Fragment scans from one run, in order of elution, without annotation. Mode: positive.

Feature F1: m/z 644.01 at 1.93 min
203.22; 4 / 248.76; 4 / 267.07; 4 / 306.49; 4 / 381.01; 4 / 447.42; 4 / 452.26; 4 / 491.02; 4 /
535.43; 4 / 552.14; 4 / 579.48; 4 / 602.03; 5 / 641.00; 10 / 644.01; 100

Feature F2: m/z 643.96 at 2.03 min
272.87; 6 / 277.42; 5 / 337.06; 11 / 356.53; 5 / 408.08; 5 / 462.91; 6 / 486.86; 7 / 559.82; 7 /
580.10; 5 / 580.25; 6 / 584.44; 6 / 604.77; 7 / 641.02; 6 / 644.01; 100

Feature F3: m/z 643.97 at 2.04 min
229.54; 7 / 324.26; 8 / 338.73; 6 / 339.23; 6 / 341.01; 8 / 344.71; 7 / 407.61; 8 / 411.96; 7 /
474.41; 10 / 484.03; 8 / 521.39; 6 / 543.42; 9 / 643.95; 7 / 644.01; 100

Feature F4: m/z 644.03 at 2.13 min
291.59; 11 / 312.86; 7 / 353.37; 7 / 371.96; 6 / 372.86; 8 / 377.85; 7 / 383.44; 7 / 386.37; 6 /
426.31; 6 / 454.33; 7 / 514.52; 6 / 623.04; 8 / 640.99; 8 / 644.01; 100

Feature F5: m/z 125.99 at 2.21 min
82.06; 10 / 84.81; 8 / 84.96; 100 / 85.17; 6 / 85.96; 10 / 102.97; 18 / 105.00; 15 / 112.52; 13 /
120.98; 6 / 125.96; 5 / 126.05; 6

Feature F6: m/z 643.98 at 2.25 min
269.39; 9 / 304.18; 11 / 365.02; 12 / 394.96; 8 / 402.58; 10 / 481.53; 9 / 486.83; 12 / 495.20; 8 /
541.03; 10 / 548.36; 8 / 582.20; 10 / 641.03; 11 / 641.87; 17 / 644.01; 100

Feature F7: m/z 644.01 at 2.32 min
83.02; 5 / 153.52; 4 / 194.98; 4 / 298.49; 4 / 405.95; 4 / 411.03; 4 / 437.89; 4 / 458.82; 4 /
464.17; 4 / 541.99; 4 / 578.38; 4 / 602.02; 12 / 641.02; 14 / 644.01; 100

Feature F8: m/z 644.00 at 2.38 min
99.04; 5 / 123.12; 5 / 204.04; 5 / 266.93; 5 / 339.49; 5 / 456.25; 5 / 470.97; 6 / 478.39; 6 /
504.14; 6 / 563.00; 5 / 622.04; 5 / 641.01; 13 / 643.93; 5 / 644.01; 100

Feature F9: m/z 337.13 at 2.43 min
100.12; 3 / 123.05; 3 / 140.07; 3 / 154.47; 4 / 191.02; 3 / 201.99; 3 / 265.61; 6 / 287.46; 4 /
289.09; 3 / 301.92; 4 / 329.51; 3 / 331.21; 5 / 337.07; 14 / 337.11; 100

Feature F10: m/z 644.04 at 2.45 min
184.98; 10 / 284.53; 8 / 333.10; 11 / 340.92; 9 / 351.86; 9 / 415.93; 9 / 506.52; 12 / 565.73; 11 /
605.26; 8 / 608.54; 10 / 612.61; 9 / 640.99; 8 / 641.51; 10 / 644.01; 100

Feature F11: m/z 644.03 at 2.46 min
292.97; 8 / 346.29; 8 / 444.50; 7 / 450.28; 7 / 480.35; 7 / 482.93; 8 / 495.86; 8 / 513.88; 7 /
541.40; 8 / 547.19; 8 / 564.56; 11 / 622.04; 11 / 643.92; 10 / 644.01; 100

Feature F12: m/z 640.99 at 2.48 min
279.98; 35 / 320.19; 54 / 375.78; 40 / 377.32; 37 / 404.00; 37 / 407.56; 40 / 416.99; 41 / 428.43; 40 /
544.46; 35 / 554.95; 73 / 564.03; 54 / 602.02; 41 / 624.54; 51 / 641.00; 100

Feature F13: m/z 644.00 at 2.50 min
269.93; 11 / 292.33; 12 / 355.38; 11 / 362.03; 10 / 407.88; 10 / 430.94; 12 / 462.27; 12 / 470.34; 10 /
475.82; 11 / 489.90; 11 / 533.00; 11 / 584.11; 11 / 612.32; 11 / 644.01; 100

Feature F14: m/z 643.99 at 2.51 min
294.02; 9 / 325.97; 7 / 409.58; 5 / 421.95; 6 / 432.53; 7 / 448.86; 8 / 454.71; 11 / 484.83; 6 /
488.97; 7 / 508.33; 10 / 536.36; 7 / 602.01; 9 / 643.88; 6 / 644.01; 100

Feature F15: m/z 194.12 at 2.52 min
107.05; 7 / 134.02; 5 / 135.04; 15 / 169.95; 4 / 170.95; 5 / 170.98; 5 / 173.02; 4 / 173.30; 8 /
194.12; 100 / 194.45; 6

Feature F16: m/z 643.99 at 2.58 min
216.98; 12 / 248.98; 9 / 373.43; 9 / 415.17; 8 / 417.94; 10 / 460.98; 9 / 468.87; 11 / 495.42; 8 /
496.76; 8 / 574.43; 11 / 579.49; 10 / 640.57; 7 / 641.03; 15 / 644.01; 100

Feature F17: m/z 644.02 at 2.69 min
198.13; 7 / 268.48; 13 / 303.19; 10 / 337.21; 7 / 373.05; 10 / 416.59; 8 / 439.10; 10 / 450.77; 8 /
491.90; 7 / 562.02; 8 / 582.49; 8 / 602.01; 13 / 640.97; 8 / 644.01; 100

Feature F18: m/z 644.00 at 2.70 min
206.94; 6 / 286.01; 9 / 296.02; 7 / 400.89; 8 / 481.99; 8 / 516.92; 8 / 536.99; 9 / 543.58; 9 /
545.82; 7 / 574.65; 7 / 592.34; 9 / 612.35; 7 / 641.01; 12 / 644.01; 100

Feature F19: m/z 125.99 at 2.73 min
76.51; 8 / 78.21; 4 / 84.96; 100 / 94.51; 6 / 97.06; 5 / 102.97; 23 / 108.04; 13 / 112.96; 3 /
115.51; 7 / 120.98; 28

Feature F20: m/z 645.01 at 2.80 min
191.03; 49 / 228.91; 36 / 350.02; 55 / 351.97; 36 / 391.87; 38 / 429.47; 36 / 480.89; 55 / 527.60; 36 /
549.96; 50 / 553.03; 64 / 554.93; 51 / 594.72; 41 / 642.34; 45 / 645.01; 100

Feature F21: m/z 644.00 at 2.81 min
115.94; 9 / 185.13; 9 / 265.16; 9 / 382.48; 8 / 409.99; 9 / 414.88; 9 / 425.72; 11 / 429.33; 8 /
496.80; 8 / 515.68; 8 / 566.02; 9 / 641.00; 13 / 641.94; 9 / 644.01; 100

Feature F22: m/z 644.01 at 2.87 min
173.12; 9 / 218.95; 9 / 222.97; 12 / 227.07; 9 / 376.38; 14 / 441.13; 9 / 442.79; 14 / 476.90; 11 /
484.20; 8 / 524.79; 8 / 573.94; 14 / 641.49; 9 / 643.88; 8 / 644.02; 100

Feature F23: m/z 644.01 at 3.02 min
101.01; 10 / 245.94; 9 / 281.11; 8 / 320.12; 12 / 390.89; 9 / 414.95; 9 / 455.39; 9 / 465.83; 11 /
505.44; 11 / 507.00; 13 / 514.95; 11 / 566.06; 9 / 582.28; 9 / 644.01; 100

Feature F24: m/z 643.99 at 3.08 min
332.22; 10 / 337.11; 8 / 349.80; 8 / 374.41; 10 / 385.94; 9 / 430.80; 9 / 473.39; 9 / 483.38; 11 /
524.47; 11 / 540.77; 9 / 602.02; 10 / 641.00; 16 / 641.52; 9 / 644.02; 100

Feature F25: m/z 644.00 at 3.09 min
289.88; 7 / 365.13; 7 / 428.59; 6 / 438.87; 7 / 517.97; 6 / 536.70; 7 / 537.52; 6 / 569.96; 8 /
595.64; 8 / 602.03; 15 / 631.25; 6 / 640.83; 7 / 641.00; 15 / 644.01; 100

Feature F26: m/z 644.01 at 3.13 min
225.03; 8 / 265.48; 10 / 265.95; 8 / 278.95; 10 / 338.84; 8 / 430.95; 9 / 503.58; 8 / 508.81; 14 /
518.99; 10 / 525.22; 12 / 539.63; 10 / 539.70; 9 / 623.04; 10 / 644.01; 100

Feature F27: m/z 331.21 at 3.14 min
149.06; 18 / 200.47; 9 / 223.97; 11 / 229.94; 12 / 240.54; 9 / 248.00; 12 / 264.03; 10 / 276.96; 12 /
295.95; 10 / 296.43; 10 / 310.99; 13 / 329.19; 30 / 331.18; 19 / 331.21; 100

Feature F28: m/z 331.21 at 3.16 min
149.06; 33 / 181.99; 10 / 199.05; 7 / 214.92; 9 / 266.98; 7 / 281.96; 8 / 283.10; 10 / 285.04; 8 /
287.90; 10 / 288.93; 11 / 304.93; 8 / 329.20; 8 / 331.17; 21 / 331.21; 100

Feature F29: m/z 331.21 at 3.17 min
149.06; 14 / 175.03; 6 / 176.03; 5 / 179.50; 7 / 201.97; 5 / 204.95; 5 / 260.93; 5 / 266.07; 4 /
287.44; 5 / 291.93; 4 / 316.38; 5 / 329.19; 12 / 331.21; 100 / 331.29; 5

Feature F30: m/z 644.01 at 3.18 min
246.98; 9 / 322.07; 10 / 324.97; 7 / 342.91; 7 / 343.29; 10 / 362.08; 8 / 478.74; 9 / 554.53; 11 /
569.04; 9 / 581.86; 10 / 641.00; 14 / 641.71; 9 / 643.96; 10 / 644.01; 100

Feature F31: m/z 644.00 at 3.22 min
215.00; 7 / 280.85; 7 / 284.98; 9 / 363.94; 8 / 391.26; 8 / 441.93; 9 / 515.35; 8 / 542.44; 9 /
580.96; 7 / 590.70; 8 / 596.77; 7 / 641.01; 10 / 643.96; 15 / 644.01; 100

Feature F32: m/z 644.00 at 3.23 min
185.00; 7 / 204.98; 7 / 221.04; 7 / 289.98; 7 / 315.31; 5 / 326.56; 8 / 356.96; 7 / 393.96; 7 /
553.85; 8 / 570.34; 9 / 580.01; 6 / 582.02; 9 / 640.98; 14 / 644.01; 100

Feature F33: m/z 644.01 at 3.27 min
201.01; 9 / 336.49; 14 / 415.17; 10 / 501.86; 10 / 521.81; 13 / 546.51; 10 / 554.13; 9 / 556.85; 10 /
582.40; 11 / 583.12; 13 / 586.47; 11 / 603.08; 12 / 643.91; 19 / 644.01; 100

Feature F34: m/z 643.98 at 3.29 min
217.07; 10 / 299.25; 12 / 367.88; 9 / 395.02; 14 / 429.23; 11 / 465.04; 9 / 487.53; 9 / 489.36; 12 /
515.13; 10 / 546.88; 9 / 576.89; 9 / 641.01; 12 / 643.93; 16 / 644.01; 100

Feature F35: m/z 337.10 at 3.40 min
113.00; 4 / 138.98; 4 / 182.54; 7 / 191.02; 4 / 193.13; 4 / 220.96; 4 / 257.98; 7 / 275.03; 4 /
284.09; 5 / 301.43; 4 / 309.50; 5 / 314.22; 4 / 336.99; 14 / 337.11; 100

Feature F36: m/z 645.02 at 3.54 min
196.96; 63 / 301.91; 76 / 338.90; 66 / 355.72; 74 / 399.63; 84 / 426.85; 79 / 432.02; 71 / 437.24; 82 /
454.97; 71 / 501.86; 92 / 503.54; 100 / 520.89; 87 / 535.11; 79 / 641.36; 66

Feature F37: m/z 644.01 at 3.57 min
149.06; 9 / 219.13; 12 / 339.78; 9 / 388.83; 10 / 418.02; 13 / 418.83; 11 / 539.06; 11 / 571.35; 9 /
580.34; 11 / 580.99; 9 / 602.05; 19 / 606.89; 9 / 643.94; 10 / 644.02; 100

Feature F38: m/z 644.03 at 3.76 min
137.01; 6 / 200.94; 7 / 324.99; 6 / 371.99; 7 / 383.13; 7 / 444.67; 6 / 474.85; 6 / 481.67; 7 /
488.18; 8 / 528.44; 6 / 531.82; 6 / 599.40; 8 / 641.01; 13 / 644.01; 100

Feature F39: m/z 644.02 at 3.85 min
127.04; 8 / 236.97; 13 / 266.44; 12 / 289.42; 11 / 353.39; 8 / 412.17; 9 / 526.06; 10 / 554.49; 9 /
564.43; 9 / 573.00; 9 / 594.95; 11 / 602.16; 9 / 641.49; 13 / 644.01; 100

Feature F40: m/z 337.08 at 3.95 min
125.04; 4 / 135.12; 3 / 170.35; 4 / 213.05; 4 / 244.88; 5 / 255.09; 4 / 267.33; 3 / 313.45; 6 /
314.50; 6 / 325.82; 4 / 331.22; 10 / 336.87; 3 / 337.05; 7 / 337.11; 100

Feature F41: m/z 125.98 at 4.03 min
82.52; 6 / 84.96; 100 / 85.08; 6 / 87.30; 6 / 102.95; 4 / 102.97; 19 / 103.97; 4 / 120.98; 18 /
124.10; 5 / 125.98; 5 / 126.05; 4

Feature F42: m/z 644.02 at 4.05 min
210.06; 9 / 355.90; 8 / 383.88; 9 / 416.88; 11 / 447.89; 10 / 515.02; 9 / 529.98; 9 / 533.35; 9 /
549.95; 8 / 585.98; 13 / 592.85; 9 / 604.09; 9 / 643.80; 11 / 644.01; 100

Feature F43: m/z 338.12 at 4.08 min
85.02; 15 / 97.07; 19 / 131.00; 13 / 145.01; 17 / 182.97; 13 / 195.03; 13 / 266.13; 15 / 269.37; 18 /
290.04; 18 / 311.90; 13 / 328.75; 22 / 331.92; 13 / 338.11; 100 / 338.15; 18

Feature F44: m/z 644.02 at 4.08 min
224.95; 13 / 248.91; 10 / 278.56; 9 / 291.94; 18 / 329.86; 9 / 463.72; 10 / 474.50; 13 / 487.01; 9 /
502.96; 14 / 560.29; 12 / 564.39; 12 / 581.78; 12 / 610.91; 9 / 644.01; 100

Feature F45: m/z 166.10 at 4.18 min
84.96; 100 / 85.03; 7 / 91.05; 7 / 93.03; 5 / 102.96; 6 / 102.97; 8 / 124.09; 7 / 125.99; 22 /
138.99; 7 / 144.00; 45 / 155.02; 5 / 162.01; 49

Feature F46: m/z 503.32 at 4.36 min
133.10; 14 / 140.06; 9 / 245.05; 14 / 284.99; 9 / 303.90; 11 / 346.57; 11 / 357.10; 12 / 370.95; 12 /
382.52; 9 / 406.49; 11 / 435.82; 9 / 464.93; 9 / 469.94; 14 / 503.32; 100

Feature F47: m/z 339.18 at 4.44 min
146.99; 8 / 219.02; 8 / 222.89; 7 / 237.45; 9 / 250.00; 7 / 270.95; 9 / 292.87; 8 / 303.89; 8 /
323.23; 8 / 331.23; 10 / 337.11; 100 / 337.49; 8 / 339.09; 7 / 339.18; 10

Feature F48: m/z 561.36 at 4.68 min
172.89; 10 / 248.00; 10 / 282.89; 11 / 310.50; 9 / 401.04; 12 / 409.20; 20 / 421.03; 9 / 422.35; 9 /
429.00; 12 / 444.62; 9 / 466.15; 13 / 523.33; 9 / 556.66; 10 / 561.36; 100

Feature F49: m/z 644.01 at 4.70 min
97.98; 10 / 239.07; 11 / 252.98; 12 / 350.39; 13 / 363.01; 11 / 461.06; 11 / 473.04; 10 / 475.68; 16 /
522.09; 10 / 522.21; 9 / 556.97; 12 / 566.97; 11 / 605.68; 10 / 644.02; 100

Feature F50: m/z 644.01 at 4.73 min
357.92; 8 / 376.00; 10 / 385.99; 9 / 397.01; 10 / 437.20; 12 / 527.25; 7 / 545.98; 10 / 552.51; 8 /
562.88; 9 / 578.28; 8 / 583.56; 10 / 602.98; 8 / 608.66; 7 / 644.01; 100

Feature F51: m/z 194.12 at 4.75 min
117.07; 5 / 135.04; 40 / 141.51; 6 / 141.97; 8 / 161.92; 14 / 165.10; 9 / 168.04; 9 / 168.54; 6 /
170.95; 6 / 170.97; 7 / 194.12; 100

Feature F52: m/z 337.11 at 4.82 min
146.99; 5 / 154.08; 6 / 172.88; 4 / 179.07; 4 / 184.84; 4 / 204.93; 6 / 219.02; 5 / 231.01; 5 /
260.90; 4 / 301.00; 4 / 310.90; 4 / 319.18; 4 / 337.07; 11 / 337.11; 100

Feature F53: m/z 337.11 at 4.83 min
97.10; 7 / 136.93; 8 / 166.98; 7 / 178.04; 6 / 223.02; 10 / 247.88; 6 / 252.47; 10 / 264.95; 6 /
280.84; 7 / 297.22; 9 / 297.62; 7 / 302.01; 8 / 335.15; 9 / 337.10; 100

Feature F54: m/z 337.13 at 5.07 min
163.00; 4 / 163.04; 4 / 265.13; 5 / 266.95; 4 / 292.51; 4 / 294.28; 5 / 298.91; 5 / 301.99; 5 /
314.50; 4 / 314.89; 4 / 315.97; 5 / 334.91; 4 / 337.07; 14 / 337.11; 100

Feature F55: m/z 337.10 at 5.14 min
153.11; 5 / 177.96; 7 / 199.02; 7 / 201.16; 5 / 226.98; 7 / 227.03; 5 / 265.11; 6 / 307.04; 7 /
313.20; 6 / 335.18; 5 / 337.03; 9 / 337.06; 10 / 337.11; 100 / 337.23; 14

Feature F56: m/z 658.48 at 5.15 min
115.08; 12 / 117.09; 100 / 163.02; 11 / 175.13; 76 / 213.48; 10 / 233.18; 35 / 292.22; 11 / 390.00; 12 /
479.89; 10 / 504.53; 10 / 538.92; 11 / 598.01; 13 / 616.90; 14 / 658.50; 10

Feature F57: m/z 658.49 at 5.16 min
117.09; 100 / 175.13; 42 / 176.14; 9 / 233.17; 19 / 291.21; 10 / 309.23; 10 / 311.89; 9 / 349.26; 17 /
493.25; 11 / 604.00; 10 / 604.47; 10 / 609.54; 9 / 631.92; 9 / 658.49; 9

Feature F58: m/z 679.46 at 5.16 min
118.99; 2 / 184.07; 2 / 233.18; 2 / 319.95; 2 / 328.93; 2 / 413.10; 2 / 435.17; 2 / 493.17; 2 /
580.80; 2 / 609.42; 3 / 660.41; 2 / 679.27; 3 / 679.33; 2 / 679.46; 100

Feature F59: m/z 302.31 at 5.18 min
88.04; 11 / 182.12; 7 / 193.03; 7 / 206.93; 8 / 208.95; 11 / 226.00; 8 / 249.96; 11 / 261.90; 8 /
264.60; 7 / 282.04; 7 / 291.17; 8 / 292.97; 8 / 300.65; 9 / 302.30; 100

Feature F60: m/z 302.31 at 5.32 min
106.09; 8 / 166.54; 9 / 173.13; 7 / 177.02; 7 / 192.14; 6 / 193.00; 8 / 193.92; 6 / 242.95; 6 /
246.98; 9 / 250.94; 7 / 256.84; 9 / 258.28; 6 / 285.59; 10 / 302.30; 100

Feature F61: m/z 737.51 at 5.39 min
116.00; 5 / 127.01; 4 / 184.07; 9 / 246.88; 4 / 360.99; 5 / 376.59; 4 / 428.92; 5 / 463.05; 5 /
488.07; 5 / 509.27; 4 / 635.58; 4 / 668.29; 4 / 737.40; 4 / 737.51; 100

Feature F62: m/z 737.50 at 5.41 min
184.08; 5 / 227.04; 3 / 302.93; 3 / 316.11; 2 / 390.14; 2 / 443.29; 2 / 597.01; 2 / 641.25; 3 /
684.11; 3 / 707.09; 2 / 728.44; 3 / 735.49; 2 / 737.10; 2 / 737.50; 100

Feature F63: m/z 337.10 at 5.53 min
102.81; 6 / 200.98; 6 / 216.13; 5 / 224.94; 6 / 250.90; 6 / 288.07; 7 / 289.96; 7 / 301.98; 7 /
305.45; 5 / 331.22; 9 / 336.90; 10 / 337.00; 8 / 337.11; 100 / 337.25; 7

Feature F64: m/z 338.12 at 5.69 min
97.06; 20 / 134.92; 17 / 179.97; 24 / 238.92; 14 / 238.97; 26 / 242.97; 12 / 267.28; 27 / 291.01; 25 /
338.11; 100

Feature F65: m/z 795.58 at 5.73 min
294.04; 6 / 316.09; 7 / 501.04; 7 / 520.95; 8 / 572.05; 8 / 640.97; 6 / 667.00; 6 / 753.07; 8 /
760.59; 6 / 783.13; 9 / 793.54; 8 / 795.41; 7 / 795.45; 9 / 795.55; 100

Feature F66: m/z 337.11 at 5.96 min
154.94; 8 / 179.01; 7 / 218.03; 9 / 267.86; 9 / 272.61; 9 / 284.91; 8 / 288.94; 12 / 304.42; 8 /
304.97; 9 / 306.67; 13 / 331.21; 10 / 333.21; 10 / 337.10; 100 / 337.25; 11

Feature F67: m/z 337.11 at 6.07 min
83.08; 5 / 160.09; 4 / 184.07; 6 / 206.42; 7 / 224.96; 9 / 267.18; 6 / 276.52; 10 / 284.93; 4 /
290.90; 4 / 291.15; 4 / 308.13; 6 / 334.94; 5 / 336.75; 4 / 337.11; 100

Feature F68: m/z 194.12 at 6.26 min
110.98; 6 / 111.08; 6 / 113.10; 6 / 133.97; 8 / 134.96; 8 / 135.04; 23 / 147.00; 15 / 154.97; 8 /
167.07; 6 / 172.06; 13 / 176.98; 7 / 188.00; 7 / 194.12; 100

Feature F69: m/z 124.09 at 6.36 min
95.06; 6 / 99.95; 4 / 116.97; 6 / 124.04; 12 / 124.09; 100

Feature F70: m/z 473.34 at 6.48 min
81.07; 8 / 108.09; 9 / 136.55; 10 / 164.37; 12 / 175.13; 12 / 200.95; 8 / 233.18; 9 / 278.87; 9 /
340.13; 14 / 358.04; 10 / 397.07; 11 / 408.78; 12 / 443.27; 14 / 473.35; 100

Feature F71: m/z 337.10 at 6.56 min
189.01; 6 / 194.07; 5 / 224.91; 5 / 247.96; 6 / 269.17; 7 / 297.12; 5 / 307.69; 7 / 310.00; 7 /
335.17; 5 / 336.92; 7 / 336.99; 5 / 337.02; 5 / 337.10; 100 / 337.32; 8

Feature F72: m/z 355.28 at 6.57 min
90.97; 11 / 99.04; 10 / 125.10; 10 / 218.92; 11 / 220.94; 14 / 262.79; 9 / 265.08; 10 / 293.93; 11 /
315.29; 15 / 331.30; 14 / 338.95; 8 / 353.52; 10 / 353.60; 14 / 355.28; 100

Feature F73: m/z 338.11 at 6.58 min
109.10; 21 / 177.02; 19 / 228.97; 16 / 238.89; 19 / 249.01; 15 / 276.08; 16 / 296.15; 16 / 300.98; 23 /
308.90; 19 / 313.21; 31 / 316.56; 15 / 328.92; 15 / 333.02; 19 / 338.11; 100

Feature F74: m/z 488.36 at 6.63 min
144.99; 41 / 206.05; 27 / 216.93; 27 / 217.95; 29 / 250.04; 38 / 288.01; 38 / 310.94; 37 / 314.28; 34 /
408.91; 38 / 429.23; 28 / 463.73; 26 / 485.26; 28 / 488.37; 100 / 488.46; 32

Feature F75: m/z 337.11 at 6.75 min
97.00; 8 / 143.00; 8 / 223.14; 5 / 225.96; 12 / 229.07; 6 / 264.93; 6 / 270.06; 5 / 285.06; 11 /
296.88; 7 / 311.13; 7 / 337.03; 9 / 337.10; 100 / 337.17; 7 / 337.25; 12

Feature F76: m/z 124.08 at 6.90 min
115.96; 5 / 124.01; 6 / 124.04; 7 / 124.09; 100

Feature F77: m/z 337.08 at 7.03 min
82.95; 7 / 84.06; 7 / 97.10; 5 / 173.08; 7 / 195.18; 6 / 235.17; 5 / 240.22; 7 / 261.09; 16 /
276.91; 5 / 278.17; 7 / 321.32; 9 / 325.74; 12 / 337.10; 100

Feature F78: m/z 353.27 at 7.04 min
83.08; 7 / 109.10; 9 / 184.07; 8 / 277.21; 9 / 287.56; 8 / 298.09; 12 / 313.29; 29 / 327.47; 10 /
331.31; 13 / 332.30; 8 / 338.34; 27 / 353.22; 16 / 353.27; 100 / 353.32; 9

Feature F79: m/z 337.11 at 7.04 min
153.13; 6 / 167.03; 5 / 184.07; 7 / 234.90; 5 / 237.13; 4 / 268.94; 5 / 272.99; 4 / 294.00; 7 /
321.32; 7 / 335.23; 10 / 337.05; 5 / 337.10; 100 / 337.23; 5

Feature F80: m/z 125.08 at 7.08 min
84.96; 39 / 85.08; 28 / 125.02; 24 / 125.07; 100

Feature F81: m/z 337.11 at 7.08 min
205.01; 7 / 205.09; 6 / 251.07; 6 / 277.10; 7 / 294.89; 15 / 319.25; 6 / 319.29; 5 / 321.46; 4 /
323.02; 8 / 324.22; 7 / 331.21; 6 / 337.11; 100

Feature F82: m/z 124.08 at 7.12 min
84.04; 6 / 107.06; 8 / 113.97; 4 / 124.05; 9 / 124.09; 100 / 124.11; 4

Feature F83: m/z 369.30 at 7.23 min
80.95; 6 / 119.08; 11 / 128.95; 7 / 138.07; 7 / 164.92; 10 / 165.06; 13 / 243.95; 8 / 249.98; 10 /
311.12; 7 / 328.04; 9 / 367.22; 12 / 367.26; 7 / 369.19; 20 / 369.30; 100

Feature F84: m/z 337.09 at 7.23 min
163.02; 5 / 173.08; 6 / 240.42; 13 / 242.93; 6 / 263.08; 9 / 270.92; 6 / 298.15; 5 / 300.05; 6 /
309.91; 6 / 313.97; 6 / 335.15; 5 / 336.99; 9 / 337.10; 100 / 337.47; 6

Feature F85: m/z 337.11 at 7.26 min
163.04; 5 / 170.06; 6 / 172.11; 5 / 184.89; 6 / 221.10; 6 / 236.91; 7 / 268.96; 5 / 302.04; 6 /
306.90; 5 / 336.98; 8 / 337.03; 8 / 337.06; 16 / 337.11; 100 / 337.27; 7

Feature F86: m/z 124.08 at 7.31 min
95.06; 6 / 107.43; 9 / 123.96; 5 / 124.03; 4 / 124.07; 7 / 124.09; 100

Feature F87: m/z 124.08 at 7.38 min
83.06; 5 / 84.05; 6 / 107.02; 5 / 107.06; 6 / 116.00; 6 / 124.04; 5 / 124.09; 100 / 124.31; 6

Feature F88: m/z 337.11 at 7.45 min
111.12; 4 / 191.09; 4 / 222.90; 4 / 237.22; 8 / 242.86; 9 / 277.14; 5 / 303.23; 4 / 304.25; 5 /
307.26; 4 / 308.90; 7 / 331.22; 12 / 335.19; 4 / 337.11; 100 / 337.23; 6

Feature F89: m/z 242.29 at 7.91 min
85.11; 5 / 107.97; 6 / 184.89; 9 / 220.59; 8 / 226.19; 12 / 242.17; 8 / 242.29; 100

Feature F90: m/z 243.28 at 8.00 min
85.10; 36 / 127.60; 33 / 132.96; 24 / 134.07; 20 / 162.91; 28 / 182.09; 13 / 208.14; 18 / 243.14; 17 /
243.25; 18 / 243.29; 100

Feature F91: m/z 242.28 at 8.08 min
164.92; 7 / 197.11; 5 / 202.06; 7 / 208.35; 10 / 223.02; 6 / 226.22; 3 / 227.29; 3 / 233.90; 7 /
242.18; 6 / 242.23; 5 / 242.29; 100

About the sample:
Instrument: impact
Study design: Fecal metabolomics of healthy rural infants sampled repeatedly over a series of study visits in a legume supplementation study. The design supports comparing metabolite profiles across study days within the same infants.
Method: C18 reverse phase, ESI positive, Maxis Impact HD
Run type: blank
Project: Malawi Legume Study
Tags: Stool, metabolomics
Repository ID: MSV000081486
